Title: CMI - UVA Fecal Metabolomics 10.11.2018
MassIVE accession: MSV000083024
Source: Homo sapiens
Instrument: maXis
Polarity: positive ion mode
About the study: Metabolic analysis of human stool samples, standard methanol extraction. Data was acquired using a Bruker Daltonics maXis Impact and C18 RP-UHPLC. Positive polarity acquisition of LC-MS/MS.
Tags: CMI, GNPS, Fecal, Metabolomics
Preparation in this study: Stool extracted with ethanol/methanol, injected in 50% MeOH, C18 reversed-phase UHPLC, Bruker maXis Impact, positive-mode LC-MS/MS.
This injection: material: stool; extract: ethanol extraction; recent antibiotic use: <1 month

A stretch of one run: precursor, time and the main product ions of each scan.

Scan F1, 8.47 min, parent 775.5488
| M/Z | Abundance |
| ---: | ---: |
| 81.0318 | 34 |
| 117.0918 | 100 |
| 157.1037 | 38 |
| 186.1237 | 69 |
| 389.2476 | 55 |
| 447.2948 | 53 |
| 505.3421 | 49 |
| 561.3655 | 30 |
| 563.3740 | 33 |
| 621.4174 | 40 |

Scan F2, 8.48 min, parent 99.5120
| M/Z | Abundance |
| ---: | ---: |
| 75.9351 | 5 |
| 78.9972 | 25 |
| 83.9975 | 10 |
| 88.0040 | 81 |
| 97.0091 | 100 |
| 97.9536 | 5 |
| 98.0090 | 15 |

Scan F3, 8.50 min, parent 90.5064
| M/Z | Abundance |
| ---: | ---: |
| 78.9971 | 18 |
| 88.0040 | 100 |
| 88.5911 | 17 |

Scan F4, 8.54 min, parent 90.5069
| M/Z | Abundance |
| ---: | ---: |
| 78.9972 | 32 |
| 88.0044 | 100 |
| 88.9982 | 7 |

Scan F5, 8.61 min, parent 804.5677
| M/Z | Abundance |
| ---: | ---: |
| 81.0316 | 75 |
| 99.0786 | 47 |
| 115.0748 | 58 |
| 117.0902 | 78 |
| 157.1033 | 72 |
| 186.1301 | 68 |
| 389.2541 | 93 |
| 447.2915 | 90 |
| 505.3315 | 53 |
| 563.3895 | 100 |

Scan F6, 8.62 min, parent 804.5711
| M/Z | Abundance |
| ---: | ---: |
| 99.0776 | 38 |
| 117.0898 | 31 |
| 175.1317 | 33 |
| 186.1253 | 94 |
| 389.2521 | 46 |
| 447.2887 | 66 |
| 505.3351 | 100 |
| 621.4128 | 54 |
| 679.4642 | 50 |
| 737.5165 | 43 |

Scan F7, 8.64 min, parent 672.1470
| M/Z | Abundance |
| ---: | ---: |
| 81.0313 | 41 |
| 87.0434 | 57 |
| 99.0811 | 52 |
| 108.0867 | 100 |
| 117.0922 | 94 |
| 137.1035 | 94 |
| 166.1279 | 52 |
| 175.1317 | 89 |
| 186.1239 | 75 |
| 195.1476 | 49 |

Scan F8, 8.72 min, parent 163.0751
| M/Z | Abundance |
| ---: | ---: |
| 105.0336 | 42 |
| 106.0348 | 12 |
| 107.0838 | 23 |
| 112.9989 | 15 |
| 117.9793 | 29 |
| 118.9710 | 19 |
| 119.9550 | 11 |
| 121.0196 | 13 |
| 150.9603 | 12 |
| 163.0727 | 100 |

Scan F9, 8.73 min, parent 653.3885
| M/Z | Abundance |
| ---: | ---: |
| 117.0946 | 8 |
| 164.0846 | 7 |
| 202.1605 | 8 |
| 204.0991 | 7 |
| 287.1227 | 7 |
| 337.1054 | 93 |
| 338.1097 | 11 |
| 411.3597 | 13 |
| 650.4874 | 10 |
| 653.3900 | 100 |

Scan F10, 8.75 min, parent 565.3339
| M/Z | Abundance |
| ---: | ---: |
| 157.1056 | 7 |
| 265.2540 | 10 |
| 281.3010 | 13 |
| 282.2800 | 9 |
| 283.2830 | 7 |
| 309.3275 | 12 |
| 310.3127 | 14 |
| 327.3428 | 8 |
| 337.1056 | 8 |
| 565.3365 | 100 |

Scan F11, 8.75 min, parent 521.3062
| M/Z | Abundance |
| ---: | ---: |
| 81.0689 | 6 |
| 111.0440 | 10 |
| 137.1342 | 6 |
| 162.1399 | 8 |
| 183.0696 | 8 |
| 192.9984 | 7 |
| 205.1151 | 6 |
| 421.2096 | 7 |
| 513.2961 | 7 |
| 521.3056 | 100 |

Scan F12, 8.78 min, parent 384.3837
| M/Z | Abundance |
| ---: | ---: |
| 83.0843 | 47 |
| 97.1008 | 46 |
| 111.0830 | 23 |
| 113.0949 | 21 |
| 117.9810 | 31 |
| 139.1500 | 22 |
| 269.3129 | 23 |
| 338.3419 | 27 |
| 366.3772 | 22 |
| 384.3864 | 100 |

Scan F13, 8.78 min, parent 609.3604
| M/Z | Abundance |
| ---: | ---: |
| 113.1046 | 6 |
| 121.1028 | 7 |
| 190.9066 | 10 |
| 227.2066 | 8 |
| 287.1455 | 10 |
| 323.3004 | 7 |
| 395.2331 | 6 |
| 501.7454 | 7 |
| 607.2731 | 9 |
| 609.3635 | 100 |

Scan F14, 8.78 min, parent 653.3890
| M/Z | Abundance |
| ---: | ---: |
| 134.0974 | 8 |
| 190.9026 | 7 |
| 227.0841 | 9 |
| 309.2707 | 9 |
| 311.3000 | 9 |
| 337.0444 | 11 |
| 337.1032 | 100 |
| 338.1100 | 21 |
| 342.7209 | 7 |
| 653.3862 | 91 |

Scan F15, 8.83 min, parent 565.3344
| M/Z | Abundance |
| ---: | ---: |
| 81.0696 | 7 |
| 117.0882 | 7 |
| 263.2381 | 6 |
| 281.2928 | 7 |
| 282.2734 | 8 |
| 310.3149 | 12 |
| 327.3422 | 6 |
| 351.7230 | 8 |
| 409.2644 | 6 |
| 565.3328 | 100 |

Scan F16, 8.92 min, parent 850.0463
| M/Z | Abundance |
| ---: | ---: |
| 156.9832 | 10 |
| 227.9241 | 13 |
| 272.0623 | 12 |
| 359.9476 | 11 |
| 675.9814 | 10 |
| 808.0049 | 100 |
| 845.5916 | 29 |
| 846.0901 | 46 |
| 846.5909 | 32 |
| 847.0873 | 24 |

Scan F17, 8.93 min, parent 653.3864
| M/Z | Abundance |
| ---: | ---: |
| 109.1023 | 7 |
| 123.0407 | 6 |
| 155.0741 | 6 |
| 199.0530 | 10 |
| 311.0936 | 6 |
| 311.2926 | 6 |
| 337.1049 | 81 |
| 338.1104 | 13 |
| 411.3652 | 13 |
| 653.3917 | 100 |

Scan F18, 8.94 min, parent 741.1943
| M/Z | Abundance |
| ---: | ---: |
| 167.0546 | 27 |
| 225.0424 | 24 |
| 239.0953 | 25 |
| 281.0501 | 21 |
| 299.0622 | 100 |
| 300.0614 | 23 |
| 355.0714 | 22 |
| 359.0288 | 28 |
| 415.0365 | 30 |
| 503.1061 | 22 |

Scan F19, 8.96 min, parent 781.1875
| M/Z | Abundance |
| ---: | ---: |
| 267.0018 | 31 |
| 269.9804 | 21 |
| 283.0471 | 18 |
| 300.0622 | 31 |
| 355.0721 | 25 |
| 357.0697 | 29 |
| 372.1035 | 19 |
| 430.0964 | 23 |
| 693.9894 | 33 |
| 781.1834 | 100 |

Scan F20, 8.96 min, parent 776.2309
| M/Z | Abundance |
| ---: | ---: |
| 225.0475 | 77 |
| 267.0010 | 74 |
| 281.0494 | 57 |
| 285.0127 | 69 |
| 299.0635 | 99 |
| 355.0652 | 84 |
| 356.0721 | 40 |
| 371.1039 | 100 |
| 429.0884 | 67 |
| 693.9955 | 80 |

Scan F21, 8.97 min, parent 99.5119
| M/Z | Abundance |
| ---: | ---: |
| 78.9985 | 17 |
| 79.9966 | 4 |
| 84.9411 | 7 |
| 88.0040 | 52 |
| 91.0051 | 10 |
| 97.0088 | 100 |
| 98.0064 | 18 |

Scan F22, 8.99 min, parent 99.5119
| M/Z | Abundance |
| ---: | ---: |
| 79.0004 | 10 |
| 84.9455 | 4 |
| 88.0039 | 42 |
| 91.0065 | 5 |
| 97.0084 | 100 |
| 98.0043 | 14 |

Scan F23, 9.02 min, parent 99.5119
| M/Z | Abundance |
| ---: | ---: |
| 79.0016 | 11 |
| 83.9945 | 14 |
| 88.0032 | 58 |
| 88.9999 | 8 |
| 92.0066 | 11 |
| 97.0096 | 100 |

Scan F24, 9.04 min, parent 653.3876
| M/Z | Abundance |
| ---: | ---: |
| 107.0138 | 5 |
| 121.1035 | 6 |
| 214.1175 | 5 |
| 244.1666 | 5 |
| 261.1060 | 5 |
| 311.1485 | 5 |
| 319.1584 | 5 |
| 337.1089 | 44 |
| 338.1026 | 8 |
| 653.3877 | 100 |

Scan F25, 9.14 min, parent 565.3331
| M/Z | Abundance |
| ---: | ---: |
| 108.0832 | 12 |
| 117.0889 | 18 |
| 170.0496 | 6 |
| 233.1749 | 10 |
| 264.2722 | 8 |
| 281.2933 | 9 |
| 282.2796 | 20 |
| 310.3099 | 8 |
| 563.3232 | 7 |
| 565.3359 | 100 |

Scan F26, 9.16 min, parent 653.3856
| M/Z | Abundance |
| ---: | ---: |
| 106.0512 | 7 |
| 117.0924 | 5 |
| 149.1097 | 3 |
| 308.2513 | 4 |
| 311.2964 | 4 |
| 337.1049 | 73 |
| 338.1071 | 15 |
| 365.3424 | 7 |
| 413.3084 | 5 |
| 653.3869 | 100 |

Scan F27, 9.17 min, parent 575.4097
| M/Z | Abundance |
| ---: | ---: |
| 81.0289 | 29 |
| 87.0413 | 25 |
| 99.0796 | 59 |
| 108.0876 | 89 |
| 117.0915 | 100 |
| 137.1054 | 28 |
| 157.1231 | 21 |
| 166.1304 | 88 |
| 233.1776 | 25 |
| 389.2540 | 26 |

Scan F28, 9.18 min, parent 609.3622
| M/Z | Abundance |
| ---: | ---: |
| 123.0349 | 5 |
| 170.0580 | 5 |
| 278.2323 | 4 |
| 312.2994 | 4 |
| 448.2940 | 5 |
| 505.3301 | 4 |
| 550.2056 | 4 |
| 557.6766 | 4 |
| 607.5226 | 12 |
| 609.3599 | 100 |

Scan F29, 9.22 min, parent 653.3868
| M/Z | Abundance |
| ---: | ---: |
| 106.0514 | 8 |
| 243.0832 | 7 |
| 280.2661 | 13 |
| 308.2586 | 28 |
| 330.2696 | 6 |
| 337.1043 | 70 |
| 338.1073 | 27 |
| 395.2908 | 8 |
| 637.5259 | 7 |
| 653.3908 | 100 |

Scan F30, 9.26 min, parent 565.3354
| M/Z | Abundance |
| ---: | ---: |
| 80.9490 | 4 |
| 121.0984 | 6 |
| 140.0435 | 3 |
| 161.0556 | 4 |
| 190.9062 | 6 |
| 281.2939 | 5 |
| 282.2787 | 14 |
| 299.3029 | 4 |
| 327.3421 | 8 |
| 565.3334 | 100 |

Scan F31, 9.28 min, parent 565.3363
| M/Z | Abundance |
| ---: | ---: |
| 160.0927 | 5 |
| 184.0737 | 8 |
| 274.1501 | 5 |
| 281.3040 | 6 |
| 282.2781 | 28 |
| 309.3243 | 8 |
| 310.3143 | 16 |
| 469.2901 | 5 |
| 528.6531 | 5 |
| 565.3366 | 100 |

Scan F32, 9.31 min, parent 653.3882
| M/Z | Abundance |
| ---: | ---: |
| 235.1374 | 3 |
| 271.1498 | 4 |
| 308.2651 | 5 |
| 314.9033 | 3 |
| 337.1060 | 61 |
| 338.1093 | 17 |
| 339.1154 | 4 |
| 403.1918 | 3 |
| 413.2983 | 3 |
| 653.3939 | 100 |

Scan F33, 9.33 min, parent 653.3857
| M/Z | Abundance |
| ---: | ---: |
| 95.0840 | 3 |
| 205.0888 | 4 |
| 244.1374 | 4 |
| 337.1053 | 71 |
| 338.1076 | 15 |
| 365.3354 | 6 |
| 419.1770 | 4 |
| 631.6235 | 4 |
| 651.3618 | 4 |
| 653.3891 | 100 |

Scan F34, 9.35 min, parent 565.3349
| M/Z | Abundance |
| ---: | ---: |
| 95.0857 | 4 |
| 227.0970 | 3 |
| 264.2733 | 19 |
| 282.2820 | 11 |
| 310.3143 | 8 |
| 311.3141 | 4 |
| 327.3445 | 5 |
| 544.5161 | 7 |
| 545.5281 | 4 |
| 565.3352 | 100 |

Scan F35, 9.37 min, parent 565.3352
| M/Z | Abundance |
| ---: | ---: |
| 264.2698 | 43 |
| 265.2748 | 9 |
| 281.2935 | 6 |
| 282.2829 | 10 |
| 283.2844 | 8 |
| 309.3273 | 7 |
| 310.3117 | 12 |
| 367.1356 | 4 |
| 544.5204 | 5 |
| 565.3369 | 100 |

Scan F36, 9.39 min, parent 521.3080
| M/Z | Abundance |
| ---: | ---: |
| 123.0819 | 7 |
| 147.0632 | 8 |
| 149.0434 | 8 |
| 172.0973 | 6 |
| 191.0028 | 7 |
| 225.0441 | 10 |
| 281.0557 | 9 |
| 299.0572 | 15 |
| 415.0389 | 7 |
| 521.3084 | 100 |

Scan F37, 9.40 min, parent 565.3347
| M/Z | Abundance |
| ---: | ---: |
| 97.0669 | 3 |
| 263.2377 | 5 |
| 264.2659 | 12 |
| 281.2859 | 4 |
| 282.2803 | 14 |
| 299.3051 | 8 |
| 310.3083 | 7 |
| 327.3324 | 5 |
| 522.2697 | 3 |
| 565.3377 | 100 |

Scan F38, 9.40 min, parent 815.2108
| M/Z | Abundance |
| ---: | ---: |
| 149.0454 | 38 |
| 225.0412 | 22 |
| 239.0940 | 28 |
| 266.9999 | 24 |
| 281.0486 | 27 |
| 285.0085 | 18 |
| 299.0612 | 75 |
| 355.0723 | 100 |
| 356.0712 | 40 |
| 359.0282 | 20 |

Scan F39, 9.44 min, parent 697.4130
| M/Z | Abundance |
| ---: | ---: |
| 117.0890 | 5 |
| 153.0930 | 4 |
| 155.0706 | 4 |
| 173.9948 | 4 |
| 233.1807 | 5 |
| 338.1176 | 3 |
| 342.2354 | 4 |
| 625.3287 | 4 |
| 695.4613 | 4 |
| 697.4144 | 100 |

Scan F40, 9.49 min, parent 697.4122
| M/Z | Abundance |
| ---: | ---: |
| 88.0529 | 4 |
| 123.0453 | 6 |
| 138.0524 | 5 |
| 215.1643 | 5 |
| 227.0253 | 5 |
| 255.1229 | 5 |
| 401.1698 | 5 |
| 595.2620 | 5 |
| 695.4662 | 5 |
| 697.4151 | 100 |

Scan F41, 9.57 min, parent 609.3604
| M/Z | Abundance |
| ---: | ---: |
| 87.0434 | 22 |
| 99.0802 | 18 |
| 101.0942 | 8 |
| 108.0856 | 46 |
| 115.0727 | 17 |
| 117.0917 | 75 |
| 137.1062 | 14 |
| 175.1315 | 25 |
| 233.1756 | 16 |
| 609.3603 | 100 |

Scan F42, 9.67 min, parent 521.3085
| M/Z | Abundance |
| ---: | ---: |
| 92.0538 | 5 |
| 132.0359 | 5 |
| 150.0051 | 5 |
| 167.0560 | 9 |
| 190.9995 | 9 |
| 208.9170 | 6 |
| 299.0655 | 19 |
| 301.0563 | 9 |
| 392.2096 | 6 |
| 521.3073 | 100 |

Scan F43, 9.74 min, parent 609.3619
| M/Z | Abundance |
| ---: | ---: |
| 116.0834 | 3 |
| 150.0918 | 3 |
| 168.1858 | 3 |
| 170.0621 | 4 |
| 183.0640 | 4 |
| 184.0663 | 3 |
| 199.0600 | 3 |
| 267.1480 | 3 |
| 365.3541 | 3 |
| 609.3628 | 100 |

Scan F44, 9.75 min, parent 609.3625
| M/Z | Abundance |
| ---: | ---: |
| 111.1151 | 3 |
| 113.0573 | 5 |
| 123.0417 | 3 |
| 175.0162 | 3 |
| 193.0840 | 3 |
| 265.2653 | 4 |
| 295.1504 | 4 |
| 316.9202 | 3 |
| 371.2376 | 4 |
| 609.3625 | 100 |

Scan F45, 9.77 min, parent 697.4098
| M/Z | Abundance |
| ---: | ---: |
| 105.0698 | 7 |
| 123.0806 | 5 |
| 145.1112 | 4 |
| 205.1050 | 3 |
| 225.0485 | 4 |
| 250.0580 | 4 |
| 313.1586 | 3 |
| 342.3016 | 4 |
| 365.3528 | 5 |
| 697.4150 | 100 |

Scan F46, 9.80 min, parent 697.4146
| M/Z | Abundance |
| ---: | ---: |
| 97.1014 | 4 |
| 115.0757 | 3 |
| 155.0301 | 4 |
| 183.0667 | 5 |
| 184.0687 | 3 |
| 445.2753 | 3 |
| 496.3376 | 3 |
| 563.3685 | 4 |
| 577.7528 | 4 |
| 697.4118 | 100 |

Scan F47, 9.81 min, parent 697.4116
| M/Z | Abundance |
| ---: | ---: |
| 153.1293 | 2 |
| 157.1250 | 3 |
| 175.1339 | 3 |
| 221.0532 | 2 |
| 265.2502 | 4 |
| 341.3104 | 3 |
| 386.3885 | 2 |
| 651.3956 | 2 |
| 695.3367 | 3 |
| 697.4134 | 100 |

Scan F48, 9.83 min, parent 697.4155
| M/Z | Abundance |
| ---: | ---: |
| 135.1174 | 4 |
| 165.0955 | 5 |
| 229.1334 | 4 |
| 239.1131 | 4 |
| 316.1426 | 4 |
| 341.3086 | 8 |
| 375.2043 | 5 |
| 480.4381 | 4 |
| 610.9973 | 4 |
| 697.4159 | 100 |

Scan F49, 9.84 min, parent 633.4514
| M/Z | Abundance |
| ---: | ---: |
| 81.0301 | 34 |
| 87.0431 | 28 |
| 108.0861 | 100 |
| 117.0896 | 91 |
| 166.1294 | 36 |
| 175.1325 | 55 |
| 186.1246 | 31 |
| 264.2677 | 30 |
| 447.2906 | 37 |
| 505.3366 | 50 |

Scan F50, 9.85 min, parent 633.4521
| M/Z | Abundance |
| ---: | ---: |
| 81.0308 | 43 |
| 87.0433 | 96 |
| 117.0905 | 100 |
| 137.1085 | 65 |
| 166.1269 | 55 |
| 176.1406 | 45 |
| 186.1244 | 58 |
| 264.2680 | 49 |
| 447.2922 | 39 |
| 631.4229 | 49 |

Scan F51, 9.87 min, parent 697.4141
| M/Z | Abundance |
| ---: | ---: |
| 111.0410 | 4 |
| 121.0614 | 3 |
| 265.2617 | 4 |
| 292.2979 | 3 |
| 367.1816 | 3 |
| 385.1841 | 4 |
| 425.2232 | 3 |
| 471.0528 | 3 |
| 695.4664 | 6 |
| 697.4144 | 100 |

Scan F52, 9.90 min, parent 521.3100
| M/Z | Abundance |
| ---: | ---: |
| 147.0701 | 5 |
| 167.0570 | 4 |
| 223.0631 | 6 |
| 226.0426 | 6 |
| 264.2305 | 4 |
| 264.2642 | 9 |
| 281.0498 | 5 |
| 299.0626 | 11 |
| 514.3026 | 3 |
| 521.3101 | 100 |

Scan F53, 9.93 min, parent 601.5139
| M/Z | Abundance |
| ---: | ---: |
| 107.0879 | 7 |
| 123.1191 | 6 |
| 137.0576 | 5 |
| 149.1349 | 5 |
| 178.9992 | 8 |
| 229.0067 | 9 |
| 269.0959 | 6 |
| 415.2079 | 5 |
| 561.3467 | 6 |
| 601.5187 | 100 |

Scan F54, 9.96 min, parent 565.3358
| M/Z | Abundance |
| ---: | ---: |
| 264.2701 | 11 |
| 282.2809 | 21 |
| 283.2865 | 17 |
| 296.1640 | 5 |
| 299.3092 | 6 |
| 310.3102 | 6 |
| 311.3176 | 13 |
| 327.3386 | 6 |
| 563.3304 | 5 |
| 565.3345 | 100 |

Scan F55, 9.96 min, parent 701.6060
| M/Z | Abundance |
| ---: | ---: |
| 87.0427 | 9 |
| 100.0885 | 6 |
| 139.0754 | 7 |
| 299.0638 | 9 |
| 363.2840 | 13 |
| 393.2598 | 7 |
| 472.7816 | 7 |
| 698.4123 | 64 |
| 699.4268 | 22 |
| 701.6068 | 100 |

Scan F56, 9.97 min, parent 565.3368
| M/Z | Abundance |
| ---: | ---: |
| 264.2686 | 9 |
| 281.2991 | 12 |
| 282.2816 | 34 |
| 283.2802 | 14 |
| 299.3087 | 22 |
| 310.3136 | 35 |
| 315.1411 | 6 |
| 327.3388 | 11 |
| 337.0962 | 7 |
| 565.3324 | 100 |

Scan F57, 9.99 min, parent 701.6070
| M/Z | Abundance |
| ---: | ---: |
| 123.0424 | 9 |
| 196.8663 | 6 |
| 207.1397 | 6 |
| 337.1084 | 6 |
| 396.6502 | 5 |
| 409.2257 | 6 |
| 697.4186 | 8 |
| 698.4193 | 45 |
| 699.4304 | 17 |
| 701.6052 | 100 |

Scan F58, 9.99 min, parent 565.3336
| M/Z | Abundance |
| ---: | ---: |
| 160.0766 | 5 |
| 190.9052 | 5 |
| 281.2931 | 18 |
| 282.2773 | 24 |
| 299.3089 | 9 |
| 309.3340 | 6 |
| 310.3085 | 24 |
| 311.3123 | 6 |
| 328.3439 | 7 |
| 565.3326 | 100 |

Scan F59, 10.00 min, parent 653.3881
| M/Z | Abundance |
| ---: | ---: |
| 108.0822 | 12 |
| 186.1227 | 7 |
| 252.2651 | 9 |
| 264.2685 | 100 |
| 265.2755 | 21 |
| 282.2813 | 25 |
| 337.1049 | 46 |
| 632.6349 | 37 |
| 633.6377 | 16 |
| 653.3895 | 84 |

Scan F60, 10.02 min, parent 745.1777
| M/Z | Abundance |
| ---: | ---: |
| 81.0296 | 4 |
| 197.0757 | 3 |
| 273.1893 | 3 |
| 496.3196 | 3 |
| 503.3224 | 3 |
| 523.3350 | 3 |
| 741.4405 | 18 |
| 742.4369 | 18 |
| 743.4590 | 7 |
| 745.1766 | 100 |

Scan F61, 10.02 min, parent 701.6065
| M/Z | Abundance |
| ---: | ---: |
| 184.8889 | 30 |
| 226.9533 | 23 |
| 342.7678 | 19 |
| 374.7277 | 16 |
| 409.2211 | 17 |
| 662.5851 | 13 |
| 698.4126 | 100 |
| 699.4137 | 41 |
| 699.6019 | 19 |
| 701.6102 | 83 |
